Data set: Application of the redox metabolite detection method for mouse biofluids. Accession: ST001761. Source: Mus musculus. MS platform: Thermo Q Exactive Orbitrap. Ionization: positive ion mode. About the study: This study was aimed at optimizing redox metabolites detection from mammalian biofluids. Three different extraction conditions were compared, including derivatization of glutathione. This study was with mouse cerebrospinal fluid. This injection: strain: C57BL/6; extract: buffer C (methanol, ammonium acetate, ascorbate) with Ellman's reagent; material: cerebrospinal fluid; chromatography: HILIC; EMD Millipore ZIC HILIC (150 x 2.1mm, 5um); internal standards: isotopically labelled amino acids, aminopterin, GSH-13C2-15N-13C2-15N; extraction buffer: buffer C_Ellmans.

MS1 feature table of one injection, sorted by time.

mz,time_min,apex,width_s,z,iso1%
342.997,10.22,2.8e4,18,-,-
428.084,10.22,2.4e4,11,-,-
407.016,10.22,2.4e4,17,-,-
185.117,10.22,2.4e4,49,-,-
171.076,10.22,2.0e4,9,-,-
615.007,10.22,2.0e4,15,-,-
358.044,10.22,1.7e4,9,-,-
182.165,10.26,1.0e5,114,-,-
210.196,10.26,8.7e4,87,-,-
400.999,10.26,8.1e4,31,-,-
418.961,10.26,7.2e4,7,-,-
442.037,10.26,5.6e4,7,-,-
176.067,10.26,5.3e4,13,-,-
358.980,10.26,5.1e4,63,-,-
211.019,10.26,4.7e4,26,-,-
360.149,10.26,4.7e4,28,-,-
231.011,10.26,4.5e4,15,-,-
274.040,10.26,4.4e4,29,-,-
661.031,10.26,4.3e4,32,-,-
325.112,10.26,4.0e4,22,-,-
573.491,10.26,3.8e4,63,-,-
155.118,10.26,3.7e4,44,-,-
191.066,10.26,3.7e4,28,-,-
183.149,10.26,3.6e4,11,-,-
249.000,10.26,3.6e4,13,-,-
677.006,10.26,3.5e4,31,-,-
72.081,10.26,3.4e4,9,-,-
580.322,10.26,3.1e4,49,-,-
254.087,10.26,2.8e4,11,-,-
188.053,10.26,2.8e4,9,-,-
397.028,10.26,2.7e4,23,-,-
214.180,10.26,2.4e4,15,-,-
512.415,10.26,2.4e4,9,-,-
470.020,10.26,2.4e4,17,-,-
320.989,10.26,2.3e4,13,-,-
518.431,10.26,2.1e4,9,-,-
433.039,10.26,2.1e4,15,-,-
312.228,10.26,2.0e4,13,-,-
154.050,10.26,2.0e4,9,-,-
193.122,10.26,1.9e4,11,-,-
253.179,10.29,2.4e4,24,-,-
175.082,10.29,2.3e4,11,-,-
198.112,10.29,2.3e4,22,-,-
75.093,10.29,1.9e4,9,-,-
209.003,10.33,4.9e4,17,-,-
272.007,10.33,3.5e4,36,-,-
154.086,10.33,2.3e4,9,-,-
252.972,10.33,2.2e4,9,-,-
381.079,10.36,1.0e5,28,-,-
382.989,10.36,8.5e4,41,-,-
233.174,10.36,4.2e4,81,-,-
124.039,10.36,2.7e4,26,-,-
362.015,10.36,2.3e4,15,-,-
188.129,10.36,2.0e4,15,-,-
271.027,10.40,7.5e4,13,-,-
602.019,10.40,4.2e4,20,-,-
235.092,10.40,3.1e4,9,-,-
123.117,10.40,2.8e4,11,-,-
210.007,10.40,2.7e4,9,-,-
220.182,10.40,2.1e4,28,-,-
168.123,10.40,2.1e4,15,-,-
225.196,10.40,1.7e4,9,-,-
125.038,10.44,4.0e4,17,-,-
612.181,10.44,3.2e4,35,-,-
160.120,10.44,2.8e4,31,-,-
157.122,10.44,2.8e4,9,-,-
118.068,10.44,2.4e4,28,-,-
204.050,10.44,2.3e4,13,-,-
278.011,10.47,4.5e4,17,-,-
293.989,10.47,4.5e4,15,-,-
135.080,10.47,4.3e4,44,-,-
124.040,10.47,3.4e4,44,-,-
250.000,10.47,3.0e4,15,-,-
436.991,10.47,2.8e4,15,-,-
220.177,10.47,2.7e4,101,-,-
299.121,10.47,2.6e4,9,-,-
128.034,10.47,2.4e4,15,-,-
492.404,10.51,7.2e4,96,-,-
132.077,10.51,6.1e4,7,-,-
250.051,10.51,4.6e4,22,-,-
167.081,10.51,3.9e4,44,-,-
125.107,10.51,3.8e4,13,-,-
369.428,10.51,3.6e4,33,-,-
185.092,10.51,3.5e4,28,-,-
159.149,10.51,3.4e4,141,-,-
166.097,10.51,3.0e4,79,-,-
520.435,10.51,2.9e4,46,-,-
372.065,10.51,2.9e4,13,-,-
340.393,10.51,2.6e4,15,-,-
332.999,10.51,2.5e4,15,-,-
309.227,10.51,2.4e4,15,-,-
234.022,10.51,2.4e4,9,-,-
431.384,10.51,2.4e4,9,-,-
128.071,10.51,2.3e4,13,-,-
131.085,10.51,2.2e4,42,-,-
150.998,10.55,8.9e4,17,-,-
196.980,10.55,7.6e4,22,-,-
222.982,10.55,4.5e4,22,-,-
203.223,10.55,4.0e4,17,-,-
178.035,10.55,3.5e4,20,-,-
256.263,10.55,3.1e4,70,-,-
102.091,10.55,3.1e4,35,-,-
293.084,10.55,3.0e4,13,-,-
175.112,10.55,2.3e4,35,-,-
153.127,10.55,2.1e4,37,-,-
142.086,10.55,2.0e4,17,-,-
247.226,10.55,1.7e4,13,-,-
136.950,10.58,3.3e4,15,-,-
186.185,10.58,3.0e4,48,-,-
166.064,10.58,2.7e4,13,-,-
685.201,10.58,2.6e4,11,-,-
166.046,10.58,2.6e4,22,-,-
127.075,10.58,2.5e4,57,-,-
185.154,10.58,2.1e4,11,-,-
214.032,10.62,6.2e4,28,-,-
221.003,10.62,3.8e4,18,-,-
521.381,10.62,3.6e4,24,-,-
145.170,10.62,3.4e4,17,-,-
164.008,10.62,3.2e4,15,-,-
142.026,10.62,3.1e4,15,-,-
185.117,10.62,2.6e4,17,-,-
183.101,10.62,2.5e4,13,-,-
122.006,10.62,2.5e4,15,-,-
107.070,10.62,2.5e4,39,-,-
197.153,10.62,2.2e4,18,-,-
356.956,10.62,2.0e4,9,-,-
445.119,10.62,1.9e4,9,-,-
424.363,10.66,3.0e4,26,-,-
172.097,10.66,2.8e4,13,-,-
125.096,10.66,2.7e4,35,-,-
493.349,10.66,2.7e4,20,-,-
283.957,10.66,2.6e4,18,-,-
158.117,10.66,2.4e4,28,-,-
116.107,10.66,2.2e4,31,-,-
169.086,10.66,2.2e4,15,-,-
123.080,10.66,1.8e4,13,-,-
302.989,10.66,1.7e4,11,-,-
405.299,10.66,1.7e4,11,-,-
164.930,10.69,8.1e4,13,-,-
203.007,10.69,5.3e4,44,-,-
220.925,10.69,4.6e4,68,-,-
144.927,10.69,3.7e4,20,-,-
132.102,10.69,2.9e4,26,-,-
374.062,10.69,2.5e4,26,-,-
278.268,10.69,2.3e4,20,-,-
188.129,10.69,2.3e4,11,-,-
117.102,10.69,2.2e4,15,-,-
225.196,10.69,2.2e4,18,-,-
154.086,10.69,2.0e4,13,-,-
177.112,10.69,1.8e4,9,-,-
203.052,10.73,6.2e4,13,-,-
684.201,10.73,3.0e4,18,-,-
217.950,10.73,2.9e4,9,-,-
218.984,10.73,2.8e4,15,-,-
138.055,10.73,2.6e4,81,-,-
122.060,10.73,2.4e4,22,-,-
588.446,10.73,1.8e4,11,-,-
231.097,10.77,6.1e4,7,-,-
209.153,10.77,3.7e4,66,-,-
444.331,10.77,3.5e4,48,-,-
336.310,10.77,3.2e4,9,-,-
160.181,10.77,3.0e4,13,-,-
72.081,10.77,3.0e4,22,-,-
111.055,10.77,2.9e4,26,-,-
120.065,10.77,2.6e4,18,-,-
150.027,10.77,2.6e4,17,-,-
350.957,10.77,2.2e4,20,-,-
233.113,10.80,1.0e5,13,-,-
312.167,10.80,3.4e4,92,-,-
580.321,10.80,2.8e4,28,-,-
252.123,10.80,1.9e4,9,-,-
708.486,10.80,1.8e4,9,-,-
305.268,10.84,3.1e4,50,-,-
170.129,10.84,2.7e4,61,-,-
122.096,10.84,2.7e4,24,-,-
193.122,10.84,2.5e4,26,-,-
101.060,10.84,2.4e4,26,-,-
364.136,10.84,2.3e4,11,-,-
285.200,10.84,2.2e4,15,-,-
138.091,10.84,2.2e4,15,-,-
317.149,10.84,2.1e4,15,-,-
476.979,10.87,6.7e4,17,-,-
162.998,10.87,5.7e4,28,-,-
309.984,10.87,5.5e4,33,-,-
602.956,10.87,5.2e4,22,-,-
144.102,10.87,3.6e4,22,-,-
498.960,10.87,3.5e4,13,-,-
356.966,10.87,3.1e4,24,-,-
196.982,10.87,2.7e4,13,-,-
178.035,10.87,2.5e4,11,-,-
154.086,10.87,2.5e4,9,-,-
125.107,10.87,2.3e4,20,-,-
159.157,10.87,1.8e4,11,-,-
445.119,10.87,1.8e4,15,-,-
231.011,10.91,9.3e4,13,-,-
268.966,10.91,5.9e4,20,-,-
294.006,10.91,5.2e4,33,-,-
504.979,10.91,5.1e4,17,-,-
372.951,10.91,4.9e4,31,-,-
626.030,10.91,4.1e4,13,-,-
350.326,10.91,3.8e4,61,-,-
454.998,10.91,3.4e4,9,-,-
461.002,10.91,3.2e4,17,-,-
200.040,10.91,3.2e4,22,-,-
156.138,10.91,3.1e4,42,-,-
600.519,10.91,2.8e4,31,-,-
109.101,10.91,2.6e4,24,-,-
334.076,10.91,2.3e4,13,-,-
535.264,10.91,2.0e4,11,-,-
106.086,10.91,2.0e4,9,-,-
216.018,10.95,4.9e4,24,-,-
240.033,10.95,3.7e4,26,-,-
599.997,10.95,3.6e4,28,-,-
304.299,10.95,3.6e4,94,-,-
165.051,10.95,3.6e4,24,-,-
148.025,10.95,3.4e4,105,-,-
150.128,10.95,3.3e4,57,-,-
257.044,10.95,3.2e4,17,-,-
327.252,10.95,3.1e4,42,-,-
488.300,10.95,3.1e4,61,-,-
115.123,10.95,3.0e4,15,-,-
244.190,10.95,2.9e4,9,-,-
74.060,10.95,2.7e4,44,-,-
251.046,10.95,2.6e4,33,-,-
369.428,10.95,2.6e4,22,-,-
166.064,10.95,2.6e4,55,-,-
340.393,10.95,2.4e4,20,-,-
290.948,10.95,2.3e4,22,-,-
374.062,10.95,2.3e4,13,-,-
188.129,10.95,2.1e4,13,-,-
181.122,10.95,2.0e4,11,-,-
172.097,10.95,1.8e4,9,-,-
322.295,10.98,3.9e4,114,-,-
308.950,10.98,3.0e4,28,-,-
198.027,10.98,2.6e4,9,-,-
556.441,10.98,2.4e4,11,-,-
128.071,10.98,2.3e4,26,-,-
155.081,10.98,1.7e4,13,-,-
445.977,11.02,7.6e4,9,-,-
395.999,11.02,7.5e4,22,-,-
105.110,11.02,7.5e4,35,-,-
566.027,11.02,5.4e4,26,-,-
435.300,11.02,5.0e4,136,-,-
380.336,11.02,2.7e4,39,-,-
153.127,11.02,2.6e4,17,-,-
169.086,11.02,2.5e4,33,-,-
512.415,11.02,2.4e4,26,-,-
405.299,11.02,2.1e4,15,-,-
120.065,11.02,1.9e4,9,-,-
468.389,11.06,3.4e4,63,-,-
570.456,11.06,3.1e4,33,-,-
292.972,11.06,2.6e4,26,-,-
122.060,11.06,2.5e4,9,-,-
236.113,11.06,2.2e4,42,-,-
460.269,11.06,2.2e4,9,-,-
685.201,11.06,2.1e4,31,-,-
277.179,11.06,2.1e4,11,-,-
364.136,11.06,2.0e4,9,-,-
141.066,11.06,1.9e4,9,-,-
183.138,11.06,1.7e4,9,-,-
230.175,11.06,1.7e4,11,-,-
526.431,11.09,3.8e4,146,-,-
577.413,11.09,2.9e4,11,-,-
225.196,11.09,2.4e4,22,-,-
297.057,11.09,2.3e4,11,-,-
432.237,11.09,2.3e4,9,-,-
157.086,11.09,1.8e4,9,-,-
179.064,11.13,3.4e4,79,-,-
86.060,11.13,3.4e4,57,-,-
178.123,11.13,2.6e4,66,-,-
156.987,11.13,2.1e4,24,-,-
280.162,11.13,2.1e4,13,-,-
296.985,11.13,1.9e4,13,-,-
291.129,11.17,5.1e4,17,-,-
408.272,11.17,3.6e4,94,-,-
83.060,11.17,3.6e4,94,-,-
218.984,11.17,3.1e4,39,-,-
372.065,11.17,3.0e4,44,-,-
253.179,11.17,2.7e4,63,-,-
336.310,11.17,2.6e4,28,-,-
118.068,11.17,2.1e4,15,-,-
84.044,11.17,2.0e4,9,-,-
173.165,11.20,3.7e4,39,-,-
74.094,11.20,3.1e4,11,-,-
101.060,11.20,3.0e4,127,-,-
145.170,11.20,2.8e4,35,-,-
252.123,11.20,2.7e4,24,-,-
160.181,11.20,2.7e4,15,-,-
244.190,11.20,2.5e4,53,-,-
400.254,11.20,2.4e4,20,-,-
117.102,11.20,2.4e4,66,-,-
460.269,11.20,2.3e4,9,-,-
336.105,11.20,2.3e4,11,-,-
614.482,11.20,2.2e4,28,-,-
87.092,11.20,2.2e4,9,-,-
556.441,11.20,2.1e4,11,-,-
431.383,11.20,2.0e4,15,-,-
129.066,11.20,2.0e4,11,-,-
101.071,11.24,5.2e4,79,-,-
537.038,11.24,4.9e4,35,-,-
268.104,11.24,3.8e4,210,-,-
185.092,11.24,2.9e4,13,-,-
72.081,11.24,2.9e4,31,-,-
166.046,11.24,2.6e4,24,-,-
252.159,11.24,2.5e4,35,-,-
580.322,11.24,2.5e4,9,-,-
289.273,11.24,2.2e4,11,-,-
251.046,11.24,2.1e4,11,-,-
202.990,11.24,1.8e4,13,-,-
444.331,11.28,4.0e4,24,-,-
374.062,11.28,3.4e4,35,-,-
214.180,11.28,3.1e4,70,-,-
417.039,11.28,3.0e4,44,-,-
205.154,11.28,2.9e4,15,-,-
317.149,11.28,2.5e4,24,-,-
268.190,11.28,2.0e4,13,-,-
265.111,11.31,5.9e4,33,-,-
260.196,11.31,4.3e4,15,-,-
203.223,11.31,4.2e4,26,-,-
168.946,11.31,2.8e4,13,-,-
138.091,11.31,2.4e4,31,-,-
237.169,11.31,2.2e4,20,-,-
297.057,11.31,1.9e4,15,-,-
275.257,11.31,1.8e4,9,-,-
144.927,11.35,4.8e4,35,-,-
168.123,11.35,3.3e4,55,-,-
156.138,11.35,3.1e4,35,-,-
493.350,11.35,3.0e4,15,-,-
250.051,11.35,2.9e4,28,-,-
180.044,11.35,2.6e4,24,-,-
301.955,11.35,2.0e4,20,-,-
345.050,11.35,1.9e4,18,-,-
202.921,11.39,6.2e4,31,-,-
664.461,11.39,4.5e4,208,-,-
136.950,11.39,4.4e4,37,-,-
394.352,11.39,3.7e4,94,-,-
557.246,11.39,3.3e4,35,-,-
211.169,11.39,3.1e4,35,-,-
140.118,11.39,3.0e4,74,-,-
217.950,11.39,3.0e4,26,-,-
122.096,11.39,2.8e4,11,-,-
468.388,11.39,2.8e4,18,-,-
424.363,11.39,2.8e4,66,-,-
425.287,11.39,2.5e4,9,-,-
118.068,11.39,2.3e4,20,-,-
363.923,11.39,2.3e4,18,-,-
277.179,11.39,2.0e4,20,-,-
158.118,11.39,2.0e4,15,-,-
332.005,11.39,1.9e4,22,-,-
300.201,11.39,1.8e4,9,-,-
521.381,11.42,3.5e4,28,-,-
96.957,11.42,3.0e4,35,-,-
157.122,11.42,2.9e4,68,-,-
493.407,11.42,2.7e4,13,-,-
120.972,11.42,2.4e4,18,-,-
225.196,11.42,2.2e4,13,-,-
166.107,11.42,2.1e4,20,-,-
234.148,11.42,1.8e4,9,-,-
247.226,11.42,1.8e4,11,-,-
759.219,11.42,1.8e4,9,-,-
283.957,11.46,5.8e4,28,-,-
186.944,11.46,4.0e4,33,-,-
302.989,11.46,3.8e4,33,-,-
124.041,11.46,3.6e4,127,-,-
252.159,11.46,3.4e4,11,-,-
183.102,11.46,2.6e4,120,-,-
170.117,11.46,2.3e4,35,-,-
234.917,11.46,2.2e4,9,-,-
185.154,11.46,2.1e4,9,-,-
400.305,11.46,2.1e4,9,-,-
222.112,11.46,2.1e4,20,-,-
162.929,11.49,4.3e4,37,-,-
327.252,11.49,3.6e4,44,-,-
208.191,11.49,3.4e4,42,-,-
123.117,11.49,3.3e4,44,-,-
240.142,11.49,2.9e4,81,-,-
220.182,11.49,2.5e4,35,-,-
166.071,11.49,2.4e4,13,-,-
154.086,11.49,2.3e4,26,-,-
268.190,11.49,2.2e4,9,-,-
533.387,11.49,2.1e4,11,-,-
128.071,11.49,2.1e4,15,-,-
137.984,11.49,2.0e4,11,-,-
280.162,11.49,1.9e4,9,-,-
194.154,11.49,1.9e4,13,-,-
417.238,11.49,1.7e4,9,-,-
125.038,11.53,4.4e4,149,-,-
440.943,11.53,4.2e4,13,-,-
340.267,11.53,2.8e4,22,-,-
230.916,11.53,2.4e4,15,-,-
111.055,11.53,2.2e4,15,-,-
573.490,11.60,3.9e4,55,-,-
758.220,11.60,3.5e4,77,-,-
192.138,11.60,3.2e4,83,-,-
256.263,11.60,3.1e4,57,-,-
125.107,11.60,3.1e4,13,-,-
268.913,11.60,2.9e4,11,-,-
169.122,11.60,2.8e4,9,-,-
139.075,11.60,2.6e4,22,-,-
185.117,11.60,2.5e4,28,-,-
